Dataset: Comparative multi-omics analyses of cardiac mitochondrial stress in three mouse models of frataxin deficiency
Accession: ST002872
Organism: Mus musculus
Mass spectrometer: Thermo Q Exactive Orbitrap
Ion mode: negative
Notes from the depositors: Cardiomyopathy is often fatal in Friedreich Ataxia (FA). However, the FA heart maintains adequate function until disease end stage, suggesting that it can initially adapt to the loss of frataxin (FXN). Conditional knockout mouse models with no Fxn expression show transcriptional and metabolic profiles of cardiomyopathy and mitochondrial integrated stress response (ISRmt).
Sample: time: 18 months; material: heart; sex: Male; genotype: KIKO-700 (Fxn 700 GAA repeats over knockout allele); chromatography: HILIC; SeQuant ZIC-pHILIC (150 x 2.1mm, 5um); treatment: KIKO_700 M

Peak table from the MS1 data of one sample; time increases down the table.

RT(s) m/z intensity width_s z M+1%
65 127.034 1.6e4 81 - -
65 216.088 1.4e4 73 - -
65 128.018 1.4e4 19 - -
65 174.019 1.3e4 15 - -
66 172.958 1.7e4 23 - -
66 177.048 1.5e4 11 - -
66 82.030 1.4e4 88 - -
66 148.999 1.4e4 97 - -
66 145.999 1.3e4 33 - -
68 189.040 1.3e4 13 - -
69 109.001 4.0e4 33 - -
70 121.041 3.4e4 15 - -
70 154.037 1.5e4 65 - -
70 112.083 1.2e4 23 - -
72 150.886 1.2e4 28 - -
72 131.967 1.2e4 8 - -
73 177.048 1.5e4 8 - -
73 393.092 1.4e4 49 - -
73 244.892 1.3e4 13 - -
73 231.943 1.3e4 31 - -
74 110.001 3.5e4 16 - -
74 128.030 2.7e4 52 - -
76 166.993 1.4e4 71 - -
76 84.009 1.3e4 23 - -
76 144.041 1.2e4 32 - -
80 151.021 1.5e4 36 - -
80 118.030 1.2e4 41 - -
82 125.007 1.4e4 24 - -
82 148.023 1.3e4 24 - -
82 193.025 1.3e4 39 - -
84 150.001 8.4e4 5 - -
84 109.007 7.5e4 15 - -
84 109.009 3.6e4 15 - -
84 94.005 1.2e4 8 - -
85 106.981 1.3e4 37 - -
86 94.925 3.6e4 89 - -
86 121.041 3.5e4 11 - -
86 177.048 1.7e4 25 - -
86 145.025 1.5e4 71 - -
86 137.010 1.4e4 24 - -
88 128.031 2.4e4 9 - -
88 179.902 1.3e4 41 - -
88 119.039 1.2e4 11 - -
89 151.008 1.7e4 12 - -
89 239.067 1.6e4 52 - -
89 135.003 1.4e4 25 - -
89 140.018 1.2e4 36 - -
90 123.003 1.4e4 21 - -
90 187.051 1.3e4 27 - -
90 204.041 1.2e4 19 - -
92 150.886 1.3e4 23 - -
93 125.900 1.8e4 51 - -
93 232.046 1.5e4 97 - -
93 106.041 1.5e4 69 - -
93 172.958 1.5e4 5 - -
93 122.036 1.4e4 45 - -
93 100.012 1.4e4 23 - -
93 189.040 1.4e4 32 - -
96 149.989 8.7e4 24 - -
96 150.042 3.5e4 38 - -
96 156.965 1.8e4 63 - -
96 213.067 1.7e4 103 - -
96 157.033 1.7e4 128 - -
96 112.012 1.5e4 52 - -
96 152.884 1.3e4 47 - -
97 112.023 2.8e4 50 - -
99 121.041 3.5e4 16 - -
99 198.892 1.6e4 35 - -
100 157.014 1.7e4 125 - -
100 132.982 1.4e4 7 - -
101 149.946 3.2e4 95 - -
101 108.974 1.9e4 207 - -
101 151.021 1.5e4 23 - -
101 183.077 1.4e4 40 - -
101 225.911 1.2e4 7 - -
103 253.093 1.5e4 8 - -
103 194.988 1.4e4 78 - -
104 222.937 1.9e4 49 - -
104 83.014 1.3e4 68 - -
105 109.000 4.8e4 35 - -
105 107.008 1.5e4 40 - -
105 143.021 1.3e4 48 - -
106 149.989 9.3e4 16 - -
106 112.048 2.8e4 60 - -
106 128.030 2.6e4 57 - -
106 303.037 1.8e4 153 - -
106 151.008 1.7e4 12 - -
106 119.030 1.4e4 7 - -
106 204.970 1.3e4 28 - -
106 199.097 1.2e4 21 - -
108 109.001 4.2e4 47 - -
108 110.001 4.2e4 128 - -
108 145.087 1.7e4 101 - -
108 199.061 1.4e4 9 - -
108 113.027 1.3e4 20 - -
109 695.311 3.1e4 9 - -
109 223.020 1.4e4 41 - -
110 314.077 2.8e4 18 - -
110 166.040 2.4e4 26 - -
110 525.111 2.1e4 6 - -
